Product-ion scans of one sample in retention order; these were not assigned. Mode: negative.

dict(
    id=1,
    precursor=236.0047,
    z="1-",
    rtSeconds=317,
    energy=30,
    data=[(142.998, 10), (61.987, 100)]
)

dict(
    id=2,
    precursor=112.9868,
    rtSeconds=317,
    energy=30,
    data=[(112.987, 54), (72.992, 72), (68.994, 100)]
)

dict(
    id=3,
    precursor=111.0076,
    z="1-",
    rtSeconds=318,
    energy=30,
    data=[(111.008, 19), (83.013, 100), (55.018, 28)]
)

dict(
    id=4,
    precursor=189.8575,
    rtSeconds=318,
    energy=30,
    data=[(189.858, 15), (161.875, 49), (143.864, 100), (61.987, 15)]
)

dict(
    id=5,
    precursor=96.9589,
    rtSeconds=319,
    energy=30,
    data=[(96.959, 100), (79.956, 6), (78.958, 1)]
)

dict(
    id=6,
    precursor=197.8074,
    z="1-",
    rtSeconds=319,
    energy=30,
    data=[(197.808, 100), (162.838, 89), (160.841, 32)]
)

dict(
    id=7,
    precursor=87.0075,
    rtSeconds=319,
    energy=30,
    data=[(87.008, 100), (62.886, 7), (50.199, 7)]
)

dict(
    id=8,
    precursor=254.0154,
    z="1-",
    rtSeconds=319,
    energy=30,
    data=[(61.987, 100)]
)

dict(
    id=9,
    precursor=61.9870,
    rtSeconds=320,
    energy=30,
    data=[(61.987, 100)]
)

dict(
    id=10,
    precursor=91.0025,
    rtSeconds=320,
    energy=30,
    data=[(57.313, 76), (51.355, 100)]
)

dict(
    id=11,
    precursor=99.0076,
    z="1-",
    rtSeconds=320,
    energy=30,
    data=[(99.008, 9), (71.013, 100), (68.997, 2), (53.002, 3)]
)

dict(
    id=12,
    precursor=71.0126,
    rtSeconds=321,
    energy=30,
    data=[(71.013, 100), (68.997, 5), (53.002, 11)]
)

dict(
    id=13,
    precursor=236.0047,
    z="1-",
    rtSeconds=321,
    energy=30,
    data=[(142.998, 11), (61.987, 100)]
)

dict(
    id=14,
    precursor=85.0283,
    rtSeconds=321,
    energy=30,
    data=[(57.033, 48), (55.018, 100)]
)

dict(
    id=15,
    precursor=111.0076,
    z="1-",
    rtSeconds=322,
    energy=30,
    data=[(111.008, 20), (83.013, 100), (55.018, 26)]
)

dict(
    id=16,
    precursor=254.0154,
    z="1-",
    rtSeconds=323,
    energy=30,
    data=[(61.987, 100)]
)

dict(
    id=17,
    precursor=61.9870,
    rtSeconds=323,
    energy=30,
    data=[(61.987, 100)]
)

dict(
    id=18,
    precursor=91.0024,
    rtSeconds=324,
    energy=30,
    data=[(59.339, 100), (57.883, 85), (52.763, 88)]
)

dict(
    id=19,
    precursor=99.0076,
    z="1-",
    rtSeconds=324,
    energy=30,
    data=[(99.008, 11), (71.013, 100)]
)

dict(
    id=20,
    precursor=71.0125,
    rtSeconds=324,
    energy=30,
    data=[(71.013, 100), (68.997, 3), (53.002, 10)]
)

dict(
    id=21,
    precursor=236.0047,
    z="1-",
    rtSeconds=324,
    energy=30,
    data=[(142.998, 11), (61.987, 100)]
)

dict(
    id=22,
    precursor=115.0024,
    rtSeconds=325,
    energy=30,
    data=[(115.003, 9), (71.013, 100), (59.012, 8)]
)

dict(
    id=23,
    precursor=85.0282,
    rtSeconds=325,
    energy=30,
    data=[(85.028, 72), (57.033, 87), (55.018, 100)]
)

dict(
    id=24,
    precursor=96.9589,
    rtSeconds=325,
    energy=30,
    data=[(96.959, 100), (79.956, 5), (78.958, 1)]
)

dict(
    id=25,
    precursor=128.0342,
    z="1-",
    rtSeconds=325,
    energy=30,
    data=[(128.034, 100), (82.028, 2), (64.004, 1), (54.986, 1)]
)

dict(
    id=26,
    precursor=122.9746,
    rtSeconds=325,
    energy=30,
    data=[(122.975, 90), (94.980, 68), (79.956, 100), (61.080, 3)]
)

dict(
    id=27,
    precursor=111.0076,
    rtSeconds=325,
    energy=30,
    data=[(111.008, 18), (83.013, 100), (81.904, 3), (55.018, 24)]
)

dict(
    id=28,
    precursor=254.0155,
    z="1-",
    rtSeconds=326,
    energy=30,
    data=[(61.987, 100)]
)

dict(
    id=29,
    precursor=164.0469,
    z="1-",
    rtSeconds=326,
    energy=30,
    data=[(164.047, 5), (149.023, 100), (121.028, 23)]
)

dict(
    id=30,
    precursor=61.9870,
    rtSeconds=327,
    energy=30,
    data=[(61.987, 100)]
)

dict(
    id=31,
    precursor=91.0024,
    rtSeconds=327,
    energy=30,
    data=[(88.037, 79), (86.409, 100), (72.531, 72), (72.517, 94), (53.924, 78)]
)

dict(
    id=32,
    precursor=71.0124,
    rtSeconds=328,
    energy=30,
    data=[(71.013, 100), (68.997, 3), (68.676, 1), (65.751, 2), (63.852, 1), (63.392, 1), (58.361, 1), (55.456, 1), (53.002, 12)]
)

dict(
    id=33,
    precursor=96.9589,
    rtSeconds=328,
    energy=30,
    data=[(96.959, 100), (79.956, 6)]
)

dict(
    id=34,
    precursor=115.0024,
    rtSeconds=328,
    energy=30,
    data=[(115.003, 5), (71.952, 4), (71.013, 100)]
)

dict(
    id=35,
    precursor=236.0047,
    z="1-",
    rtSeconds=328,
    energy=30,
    data=[(215.022, 3), (142.998, 11), (61.987, 100)]
)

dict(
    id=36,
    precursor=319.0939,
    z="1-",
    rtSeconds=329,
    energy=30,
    data=[(319.094, 8), (244.085, 12), (243.077, 11), (215.083, 4), (204.054, 3), (200.095, 3), (199.087, 8), (185.072, 37), (172.063, 3), (171.056, 100), (146.045, 18), (131.037, 3), (128.034, 6), (116.050, 3)]
)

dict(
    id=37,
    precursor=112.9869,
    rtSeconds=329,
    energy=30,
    data=[(112.986, 40), (97.098, 32), (85.028, 33), (72.992, 39), (68.994, 100), (60.931, 26)]
)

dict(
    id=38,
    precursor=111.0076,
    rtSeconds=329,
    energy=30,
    data=[(111.008, 20), (88.126, 3), (83.013, 100), (55.018, 23)]
)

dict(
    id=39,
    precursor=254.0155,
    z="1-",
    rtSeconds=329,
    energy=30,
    data=[(61.987, 100)]
)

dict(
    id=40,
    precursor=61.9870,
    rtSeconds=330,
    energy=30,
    data=[(61.987, 100)]
)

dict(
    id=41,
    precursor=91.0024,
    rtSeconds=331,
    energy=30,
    data=[(88.997, 100), (64.641, 91), (52.129, 93)]
)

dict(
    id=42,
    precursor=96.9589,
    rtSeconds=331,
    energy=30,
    data=[(96.959, 100), (79.956, 6)]
)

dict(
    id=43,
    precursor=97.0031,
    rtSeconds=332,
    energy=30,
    data=[(97.003, 100), (79.956, 49), (78.958, 5)]
)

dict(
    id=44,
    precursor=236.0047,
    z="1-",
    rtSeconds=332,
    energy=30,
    data=[(142.998, 10), (61.987, 100)]
)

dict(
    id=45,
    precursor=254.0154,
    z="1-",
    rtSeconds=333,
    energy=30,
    data=[(61.987, 100)]
)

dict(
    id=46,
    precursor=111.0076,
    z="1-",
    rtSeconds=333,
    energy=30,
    data=[(111.008, 22), (83.013, 100), (55.018, 34)]
)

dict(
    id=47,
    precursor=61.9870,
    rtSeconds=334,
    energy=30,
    data=[(61.987, 100)]
)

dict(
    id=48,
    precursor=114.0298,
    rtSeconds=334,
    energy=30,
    data=[(114.030, 100), (108.937, 1), (71.024, 33), (59.024, 8)]
)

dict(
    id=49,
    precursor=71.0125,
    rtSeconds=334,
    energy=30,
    data=[(71.013, 100), (68.997, 2), (53.002, 9)]
)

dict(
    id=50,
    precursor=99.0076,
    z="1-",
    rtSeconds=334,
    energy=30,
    data=[(99.008, 9), (71.013, 100), (53.002, 4)]
)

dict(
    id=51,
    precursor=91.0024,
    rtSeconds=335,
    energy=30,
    data=[(89.411, 95), (74.720, 88), (58.714, 100)]
)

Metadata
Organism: Arabidopsis thaliana
Mass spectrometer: Thermo Q Exactive HF hybrid Orbitrap
Run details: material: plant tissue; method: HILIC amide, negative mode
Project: Arabidopsis Nit1 knockout metabolomics
